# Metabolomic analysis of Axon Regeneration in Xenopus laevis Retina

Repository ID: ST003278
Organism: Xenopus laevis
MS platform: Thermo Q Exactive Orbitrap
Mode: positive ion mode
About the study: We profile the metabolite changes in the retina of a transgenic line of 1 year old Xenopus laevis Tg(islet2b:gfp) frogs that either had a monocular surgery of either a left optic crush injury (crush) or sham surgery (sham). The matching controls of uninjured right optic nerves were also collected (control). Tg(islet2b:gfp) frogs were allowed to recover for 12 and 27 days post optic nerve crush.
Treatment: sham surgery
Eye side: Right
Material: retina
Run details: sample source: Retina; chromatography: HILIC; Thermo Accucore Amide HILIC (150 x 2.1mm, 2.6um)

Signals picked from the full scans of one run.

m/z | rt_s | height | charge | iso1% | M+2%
158.1537 | 55 | 2.8e5 | - | - | -
155.1442 | 55 | 2.8e5 | - | - | -
336.2734 | 55 | 2.8e5 | - | - | -
462.2968 | 55 | 2.6e5 | 1 | 38 | 30
434.2657 | 55 | 2.5e5 | - | - | -
278.2320 | 55 | 2.5e5 | - | - | -
368.4241 | 55 | 2.5e5 | - | - | -
108.0810 | 55 | 2.4e5 | - | - | -
242.2836 | 55 | 2.4e5 | - | - | -
400.3047 | 55 | 2.4e5 | - | - | -
524.3148 | 55 | 2.3e5 | 1 | 35 | -
222.1695 | 55 | 2.2e5 | - | - | -
94.0655 | 55 | 2.2e5 | - | - | -
101.1076 | 55 | 2.2e5 | - | - | -
127.1229 | 55 | 2.2e5 | - | - | -
255.1561 | 55 | 2.0e5 | - | - | -
345.2302 | 55 | 2.0e5 | - | - | -
254.2836 | 55 | 1.8e5 | - | - | -
543.2472 | 55 | 1.8e5 | - | - | -
129.1385 | 55 | 1.8e5 | - | - | -
347.3128 | 55 | 1.8e5 | - | - | -
258.2784 | 55 | 1.7e5 | - | - | -
106.0653 | 55 | 1.6e5 | - | - | -
233.1742 | 55 | 1.6e5 | - | - | -
172.1692 | 55 | 1.6e5 | - | - | -
160.1329 | 55 | 1.5e5 | - | - | -
445.3342 | 55 | 1.5e5 | - | - | -
301.2041 | 55 | 1.5e5 | - | - | -
319.2817 | 55 | 1.5e5 | - | - | -
116.1434 | 55 | 1.4e5 | - | - | -
173.0781 | 55 | 1.4e5 | - | - | -
144.1380 | 55 | 1.4e5 | - | - | -
200.2005 | 55 | 1.4e5 | - | - | -
150.1274 | 55 | 1.4e5 | - | - | -
82.0530 | 55 | 1.4e5 | - | - | -
155.1539 | 55 | 1.3e5 | - | - | -
183.1619 | 55 | 1.3e5 | - | - | -
439.2211 | 55 | 1.3e5 | - | - | -
205.1907 | 55 | 1.2e5 | - | - | -
156.0418 | 55 | 1.2e5 | - | - | -
206.1019 | 55 | 1.2e5 | - | - | -
75.0940 | 55 | 1.2e5 | - | - | -
560.4144 | 55 | 1.1e5 | - | - | -
199.0008 | 55 | 1.1e5 | - | - | -
117.1023 | 55 | 1.1e5 | - | - | -
97.0399 | 55 | 1.1e5 | - | - | -
708.5095 | 55 | 1.0e5 | - | - | -
642.3675 | 55 | 8.9e4 | - | - | -
298.3458 | 55 | 8.7e4 | - | - | -
291.2155 | 55 | 8.6e4 | - | - | -
165.1383 | 55 | 8.3e4 | - | - | -
134.0961 | 55 | 8.3e4 | - | - | -
169.1696 | 55 | 8.2e4 | - | - | -
354.2840 | 55 | 8.1e4 | - | - | -
479.0943 | 55 | 8.1e4 | - | - | -
202.1797 | 55 | 8.0e4 | - | - | -
278.1168 | 55 | 8.0e4 | - | - | -
229.2714 | 55 | 7.8e4 | - | - | -
753.5169 | 55 | 7.7e4 | - | - | -
283.1744 | 55 | 7.7e4 | - | - | -
141.1020 | 55 | 7.4e4 | - | - | -
284.2060 | 56 | 8.1e5 | - | - | -
233.2006 | 56 | 6.6e5 | 1 | 14 | -
328.2321 | 56 | 5.6e5 | 1 | 15 | -
116.1070 | 56 | 5.3e5 | - | - | -
326.3772 | 56 | 4.0e5 | 1 | 22 | -
270.2785 | 56 | 3.8e5 | 1 | 17 | -
132.1017 | 56 | 3.5e5 | - | - | -
506.3231 | 56 | 2.7e5 | 1 | 40 | 42
195.1223 | 56 | 2.7e5 | - | - | -
268.2111 | 56 | 2.6e5 | - | - | -
428.3360 | 56 | 2.6e5 | - | - | -
256.2628 | 56 | 2.5e5 | - | - | -
568.3406 | 56 | 2.5e5 | - | - | -
372.2582 | 56 | 2.4e5 | - | - | -
331.2082 | 56 | 2.4e5 | - | - | -
348.3251 | 56 | 2.4e5 | - | - | -
389.2562 | 56 | 2.3e5 | - | - | -
334.3368 | 56 | 2.1e5 | - | - | -
338.2599 | 56 | 2.0e5 | 1 | 26 | 27
516.3881 | 56 | 1.7e5 | 1 | 35 | -
330.3146 | 56 | 1.6e5 | - | - | -
480.2888 | 56 | 1.6e5 | - | - | -
239.1483 | 56 | 1.6e5 | - | - | -
280.1901 | 56 | 1.5e5 | - | - | -
374.3407 | 56 | 1.5e5 | - | - | -
271.2737 | 56 | 1.5e5 | - | - | -
416.2841 | 56 | 1.4e5 | - | - | -
91.0545 | 56 | 1.4e5 | - | - | -
550.3491 | 56 | 1.3e5 | - | - | -
418.2706 | 56 | 8.3e4 | - | - | -
657.3963 | 56 | 8.0e4 | - | - | -
262.1335 | 56 | 7.8e4 | - | - | -
388.3927 | 56 | 7.5e4 | - | - | -
347.1297 | 56 | 6.9e4 | - | - | -
95.0607 | 57 | 5.6e5 | - | - | -
553.3122 | 57 | 2.6e5 | 1 | 30 | -
409.1823 | 57 | 2.4e5 | - | - | -
284.3371 | 57 | 2.3e5 | - | - | -
302.2835 | 57 | 1.9e5 | - | - | -
675.3254 | 57 | 1.6e5 | 1 | 35 | 38
685.3904 | 57 | 1.4e5 | - | - | -
350.1659 | 57 | 1.2e5 | - | - | -
300.3168 | 57 | 1.1e5 | - | - | -
729.4166 | 57 | 1.1e5 | - | - | -
528.2766 | 57 | 9.6e4 | - | - | -
594.3751 | 57 | 9.4e4 | - | - | -
588.2761 | 57 | 8.9e4 | - | - | -
545.2441 | 57 | 8.3e4 | - | - | -
787.4775 | 57 | 8.3e4 | - | - | -
534.3897 | 57 | 7.9e4 | - | - | -
220.1175 | 57 | 7.7e4 | - | - | -
797.5426 | 57 | 7.4e4 | - | - | -
525.2866 | 57 | 7.2e4 | - | - | -
422.3828 | 57 | 7.1e4 | - | - | -
403.1923 | 57 | 7.1e4 | - | - | -
394.2118 | 57 | 7.0e4 | - | - | -
582.3675 | 57 | 6.9e4 | - | - | -
874.5256 | 57 | 6.9e4 | - | - | -
101.1157 | 57 | 6.9e4 | - | - | -
432.2367 | 59 | 4.0e5 | 1 | 31 | -
473.2632 | 59 | 3.0e5 | 1 | 32 | -
453.1660 | 59 | 2.5e5 | - | - | -
437.1921 | 59 | 2.4e5 | - | - | -
499.2208 | 59 | 1.3e5 | - | - | -
179.0633 | 59 | 1.2e5 | - | - | -
443.3330 | 59 | 1.1e5 | - | - | -
516.2939 | 59 | 1.0e5 | - | - | -
188.1641 | 59 | 9.3e4 | - | - | -
401.2861 | 59 | 8.1e4 | - | - | -
698.5330 | 60 | 7.2e4 | 1 | 31 | -
566.3437 | 61 | 8.3e5 | 1 | 33 | -
432.2794 | 61 | 8.2e5 | 1 | 33 | -
488.3567 | 61 | 8.1e5 | 1 | 29 | -
610.3698 | 61 | 7.7e5 | 1 | 35 | 44
337.1453 | 61 | 7.6e5 | 1 | 19 | 10
87.0920 | 61 | 7.6e5 | - | - | -
217.1041 | 61 | 7.2e5 | - | - | -
522.3177 | 61 | 7.2e5 | 1 | 39 | 33
429.3714 | 61 | 7.0e5 | 1 | 28 | -
620.4350 | 61 | 6.9e5 | 1 | 39 | -
118.0862 | 61 | 6.9e5 | - | - | -
346.3093 | 61 | 6.8e5 | 1 | 24 | -
476.3052 | 61 | 6.5e5 | 1 | 25 | -
144.9818 | 61 | 6.3e5 | - | - | -
654.3959 | 61 | 6.3e5 | 1 | 34 | 37
261.1301 | 61 | 5.9e5 | - | - | -
478.2915 | 61 | 5.5e5 | 1 | 31 | 27
87.1001 | 61 | 5.3e5 | - | - | -
95.0606 | 61 | 5.3e5 | - | - | -
664.4610 | 61 | 5.3e5 | 1 | 31 | -
708.5092 | 61 | 5.2e5 | - | - | -
312.2886 | 61 | 5.2e5 | - | - | -
81.0452 | 61 | 5.1e5 | - | - | -
449.3472 | 61 | 5.0e5 | 1 | 26 | -
212.1487 | 61 | 5.0e5 | - | - | -
444.3305 | 61 | 5.0e5 | 1 | 27 | -
698.4220 | 61 | 4.8e5 | 1 | 41 | 22
296.2938 | 61 | 4.7e5 | - | - | -
318.2782 | 61 | 4.7e5 | 1 | 29 | -
273.1663 | 61 | 4.6e5 | - | - | -
210.1330 | 61 | 4.4e5 | - | - | -
314.3043 | 61 | 4.3e5 | - | - | -
444.3072 | 61 | 4.2e5 | 1 | 14 | -
228.2679 | 61 | 4.2e5 | - | - | -
146.9799 | 61 | 4.1e5 | - | - | -
399.2494 | 61 | 4.0e5 | 1 | 29 | -
119.1178 | 61 | 3.9e5 | - | - | -
153.1382 | 61 | 3.8e5 | - | - | -
520.3312 | 61 | 3.7e5 | 1 | 31 | -
348.3250 | 61 | 3.7e5 | 1 | 20 | 41
277.1132 | 61 | 3.5e5 | - | - | -
195.1222 | 61 | 3.4e5 | - | - | -
472.3616 | 61 | 3.3e5 | - | - | -
250.2005 | 61 | 3.3e5 | - | - | -
251.1846 | 61 | 3.3e5 | - | - | -
313.3203 | 61 | 3.2e5 | - | - | -
449.2858 | 61 | 3.2e5 | 1 | 18 | -
365.1560 | 61 | 3.1e5 | - | - | -
434.2654 | 61 | 3.1e5 | - | - | -
483.2469 | 61 | 3.0e5 | 1 | 38 | 27
268.2109 | 61 | 3.0e5 | - | - | -
587.2729 | 61 | 2.9e5 | - | - | -
597.3380 | 61 | 2.9e5 | - | - | -
400.3046 | 61 | 2.8e5 | - | - | -
708.4875 | 61 | 2.8e5 | 1 | 65 | -
480.3518 | 61 | 2.8e5 | - | - | -
742.4480 | 61 | 2.7e5 | 1 | 37 | 40
285.2891 | 61 | 2.6e5 | - | - | -
366.2910 | 61 | 2.4e5 | 1 | 25 | 56
299.3048 | 61 | 2.4e5 | - | - | -
97.0763 | 61 | 2.4e5 | - | - | -
277.0768 | 61 | 2.3e5 | - | - | -
155.1440 | 61 | 2.3e5 | - | - | -
462.2964 | 61 | 2.2e5 | - | - | -
378.1968 | 61 | 2.2e5 | - | - | -
130.1588 | 61 | 2.2e5 | - | - | -
271.2735 | 61 | 2.2e5 | - | - | -
285.3271 | 61 | 2.2e5 | - | - | -
114.1277 | 61 | 2.1e5 | - | - | -
208.1174 | 61 | 2.1e5 | - | - | -
631.2993 | 61 | 2.1e5 | - | - | -
239.1481 | 61 | 2.0e5 | - | - | -
641.3640 | 61 | 2.0e5 | - | - | -
115.1230 | 61 | 2.0e5 | - | - | -
506.3228 | 61 | 2.0e5 | - | - | -
270.3146 | 61 | 2.0e5 | - | - | -
127.1228 | 61 | 2.0e5 | - | - | -
222.1694 | 61 | 2.0e5 | - | - | -
453.2082 | 61 | 2.0e5 | - | - | -
472.3384 | 61 | 1.9e5 | 1 | 31 | -
571.2989 | 61 | 1.9e5 | 1 | 36 | -
277.1042 | 61 | 1.9e5 | - | - | -
405.2598 | 61 | 1.8e5 | - | - | -
71.0820 | 61 | 1.8e5 | - | - | -
338.2598 | 61 | 1.8e5 | - | - | -
336.3096 | 61 | 1.8e5 | - | - | -
132.0030 | 61 | 1.7e5 | - | - | -
321.1300 | 61 | 1.7e5 | - | - | -
342.1008 | 61 | 1.7e5 | - | - | -
272.2938 | 61 | 1.6e5 | - | - | -
82.0530 | 61 | 1.6e5 | - | - | -
516.3881 | 61 | 1.6e5 | - | - | -
608.3834 | 61 | 1.6e5 | - | - | -
509.2861 | 61 | 1.6e5 | - | - | -
752.5133 | 61 | 1.5e5 | - | - | -
312.3615 | 61 | 1.5e5 | - | - | -
258.2784 | 61 | 1.5e5 | - | - | -
148.0964 | 61 | 1.5e5 | - | - | -
796.5389 | 61 | 1.4e5 | - | - | -
326.2526 | 61 | 1.4e5 | - | - | -
543.2467 | 61 | 1.4e5 | - | - | -
172.1691 | 61 | 1.3e5 | - | - | -
479.3576 | 61 | 1.3e5 | - | - | -
557.1777 | 61 | 1.3e5 | - | - | -
322.1343 | 61 | 1.2e5 | - | - | -
465.2600 | 61 | 1.2e5 | - | - | -
495.0888 | 61 | 1.2e5 | - | - | -
420.3303 | 61 | 1.2e5 | - | - | -
482.4037 | 61 | 1.2e5 | - | - | -
376.2579 | 61 | 1.1e5 | - | - | -
90.0917 | 61 | 1.1e5 | - | - | -
438.3776 | 61 | 1.1e5 | 1 | 46 | -
589.2696 | 61 | 1.1e5 | - | - | -
719.3507 | 61 | 1.1e5 | - | - | -
497.2342 | 61 | 1.0e5 | - | - | -
633.2961 | 61 | 1.0e5 | - | - | -
329.3152 | 61 | 9.7e4 | - | - | -
487.3589 | 61 | 9.6e4 | - | - | -
245.1100 | 61 | 9.3e4 | - | - | -
511.0842 | 61 | 9.3e4 | - | - | -
477.3423 | 61 | 9.2e4 | - | - | -
316.3201 | 61 | 9.1e4 | - | - | -
763.3769 | 61 | 9.1e4 | - | - | -
457.3023 | 61 | 8.9e4 | - | - | -
569.3439 | 61 | 8.8e4 | - | - | -
550.3485 | 61 | 8.5e4 | 1 | 57 | -
195.1487 | 61 | 8.5e4 | - | - | -
334.2861 | 61 | 8.3e4 | - | - | -
475.3627 | 61 | 7.9e4 | - | - | -
512.4141 | 61 | 7.6e4 | - | - | -
133.0758 | 61 | 7.6e4 | - | - | -
541.2604 | 61 | 7.5e4 | - | - | -
159.1124 | 61 | 7.4e4 | - | - | -
90.9770 | 61 | 7.4e4 | - | - | -
202.1796 | 61 | 7.1e4 | - | - | -
369.4273 | 61 | 7.1e4 | - | - | -
422.3826 | 61 | 6.8e4 | - | - | -
353.1442 | 62 | 8.1e5 | 1 | 25 | -
460.2679 | 62 | 6.6e5 | 1 | 38 | -
102.1279 | 62 | 6.3e5 | - | - | -
196.2055 | 62 | 6.2e5 | 1 | 11 | -
434.3113 | 62 | 6.2e5 | 1 | 23 | -
141.1383 | 62 | 6.2e5 | - | - | -
349.1822 | 62 | 6.1e5 | 1 | 18 | -
182.1899 | 62 | 5.5e5 | 1 | 12 | -
139.1227 | 62 | 5.4e5 | - | - | -
393.2083 | 62 | 5.1e5 | - | - | -
301.2153 | 62 | 3.9e5 | 1 | 25 | -
493.3120 | 62 | 3.8e5 | 1 | 34 | -
299.1204 | 62 | 3.6e5 | 1 | 11 | -
111.0917 | 62 | 3.6e5 | - | - | -
437.2344 | 62 | 3.5e5 | 1 | 16 | -
527.2732 | 62 | 3.5e5 | - | - | -
483.1639 | 62 | 3.1e5 | 1 | 32 | -
447.3568 | 62 | 3.0e5 | 1 | 34 | -
457.2758 | 62 | 3.0e5 | 1 | 31 | -
299.1997 | 62 | 3.0e5 | - | - | -
625.3906 | 62 | 2.7e5 | - | - | -
537.3381 | 62 | 2.6e5 | 1 | 30 | -
615.3253 | 62 | 2.5e5 | - | - | -
129.1021 | 62 | 2.4e5 | - | - | -
564.3571 | 62 | 2.4e5 | 1 | 23 | -
581.3642 | 62 | 2.4e5 | - | - | -
398.2401 | 62 | 2.3e5 | - | - | -
166.1070 | 62 | 2.2e5 | - | - | -
786.4743 | 62 | 2.2e5 | - | - | -
659.5816 | 62 | 2.2e5 | 1 | 29 | -
481.2603 | 62 | 2.1e5 | - | - | -
394.3516 | 62 | 2.0e5 | - | - | -
106.0864 | 62 | 1.9e5 | - | - | -
387.0859 | 62 | 1.9e5 | - | - | -
114.0662 | 62 | 1.9e5 | - | - | -
349.2727 | 62 | 1.8e5 | - | - | -
158.1536 | 62 | 1.7e5 | - | - | -
371.0912 | 62 | 1.7e5 | - | - | -
659.3509 | 62 | 1.6e5 | 1 | 63 | -
439.2207 | 62 | 1.3e5 | - | - | -
721.5045 | 62 | 1.3e5 | - | - | -
380.3358 | 62 | 1.2e5 | - | - | -
219.0944 | 62 | 1.2e5 | - | - | -
529.2702 | 62 | 1.2e5 | - | - | -
405.0521 | 62 | 1.2e5 | - | - | -
366.3203 | 62 | 1.0e5 | - | - | -
468.3881 | 62 | 1.0e5 | - | - | -
669.4162 | 62 | 1.0e5 | - | - | -
429.3174 | 62 | 1.0e5 | - | - | -
557.4412 | 62 | 9.7e4 | - | - | -
143.1176 | 62 | 9.7e4 | - | - | -
830.5002 | 62 | 9.5e4 | - | - | -
703.3770 | 62 | 9.4e4 | - | - | -
410.3464 | 62 | 9.1e4 | - | - | -
424.3620 | 62 | 8.5e4 | - | - | -
155.1175 | 62 | 8.3e4 | - | - | -
474.2902 | 62 | 7.7e4 | - | - | -
352.3047 | 62 | 7.5e4 | - | - | -
87.7070 | 62 | 7.3e4 | - | - | -
122.0811 | 62 | 7.2e4 | - | - | -
569.3127 | 62 | 7.1e4 | - | - | -
408.3670 | 62 | 7.0e4 | - | - | -
436.2624 | 62 | 7.0e4 | - | - | -
327.0722 | 67 | 7.1e4 | - | - | -
205.0788 | 68 | 5.4e5 | - | - | -
133.0758 | 69 | 3.1e5 | - | - | -
86.0968 | 73 | 3.4e5 | - | - | -
88.1125 | 74 | 7.0e5 | - | - | -
79.9902 | 74 | 3.1e5 | - | - | -
300.2009 | 75 | 8.7e5 | - | - | -
208.1176 | 75 | 8.3e5 | - | - | -
344.2271 | 75 | 8.0e5 | - | - | -
125.1073 | 75 | 7.6e5 | - | - | -
256.1749 | 75 | 6.7e5 | - | - | -
388.2531 | 75 | 6.2e5 | - | - | -
305.1564 | 75 | 6.2e5 | 1 | 12 | -
337.1456 | 75 | 6.0e5 | 1 | 17 | 30
434.3113 | 75 | 5.8e5 | 1 | 27 | -
146.9801 | 75 | 5.7e5 | - | - | -
432.2758 | 75 | 5.5e5 | 1 | 20 | -
360.3614 | 75 | 5.5e5 | 1 | 27 | -
457.2759 | 75 | 5.2e5 | 1 | 27 | -
398.2403 | 75 | 5.2e5 | - | - | -
263.0883 | 75 | 5.1e5 | 1 | 17 | -
206.1019 | 75 | 4.9e5 | - | - | -
282.3149 | 75 | 4.8e5 | 1 | 16 | -
164.0398 | 75 | 4.7e5 | - | - | -
233.2008 | 75 | 4.6e5 | 1 | 14 | -
195.1225 | 75 | 4.4e5 | - | - | -
261.1303 | 75 | 4.3e5 | - | - | -
349.1823 | 75 | 4.2e5 | - | - | -
449.3472 | 75 | 3.9e5 | - | - | -
118.1227 | 75 | 3.9e5 | - | - | -
353.1444 | 75 | 3.8e5 | 1 | 23 | -
228.2682 | 75 | 3.8e5 | - | - | -
148.0966 | 75 | 3.8e5 | - | - | -
139.1228 | 75 | 3.6e5 | - | - | -
118.0864 | 75 | 3.5e5 | - | - | -
610.3699 | 75 | 3.2e5 | - | - | -
196.2056 | 75 | 3.2e5 | - | - | -
251.1848 | 75 | 3.2e5 | - | - | -
376.2582 | 75 | 3.2e5 | - | - | -
203.1751 | 75 | 3.1e5 | - | - | -
217.1043 | 75 | 3.1e5 | - | - | -
346.3094 | 75 | 2.9e5 | 1 | 23 | -
119.1180 | 75 | 2.9e5 | - | - | -
252.1437 | 75 | 2.6e5 | - | - | -
393.2083 | 75 | 2.6e5 | - | - | -
116.1071 | 75 | 2.4e5 | - | - | -
274.1432 | 75 | 2.4e5 | - | - | -
111.0918 | 75 | 2.4e5 | - | - | -
313.3204 | 75 | 2.4e5 | - | - | -
449.2862 | 75 | 2.3e5 | - | - | -
281.1101 | 75 | 2.3e5 | - | - | -
277.0824 | 75 | 2.3e5 | - | - | -
190.1071 | 75 | 2.3e5 | - | - | -
166.0860 | 75 | 2.2e5 | - | - | -
301.0746 | 75 | 2.1e5 | - | - | -
318.2784 | 75 | 2.1e5 | - | - | -
314.3046 | 75 | 2.1e5 | - | - | -
277.1135 | 75 | 2.0e5 | - | - | -
136.0616 | 75 | 2.0e5 | - | - | -
239.1485 | 75 | 1.9e5 | - | - | -
475.3629 | 75 | 1.9e5 | - | - | -
153.1384 | 75 | 1.8e5 | - | - | -
270.2786 | 75 | 1.8e5 | - | - | -
312.2889 | 75 | 1.8e5 | - | - | -
132.1018 | 75 | 1.7e5 | - | - | -
158.1537 | 75 | 1.7e5 | - | - | -
296.2941 | 75 | 1.7e5 | - | - | -
483.2470 | 75 | 1.7e5 | - | - | -
326.3773 | 75 | 1.7e5 | - | - | -
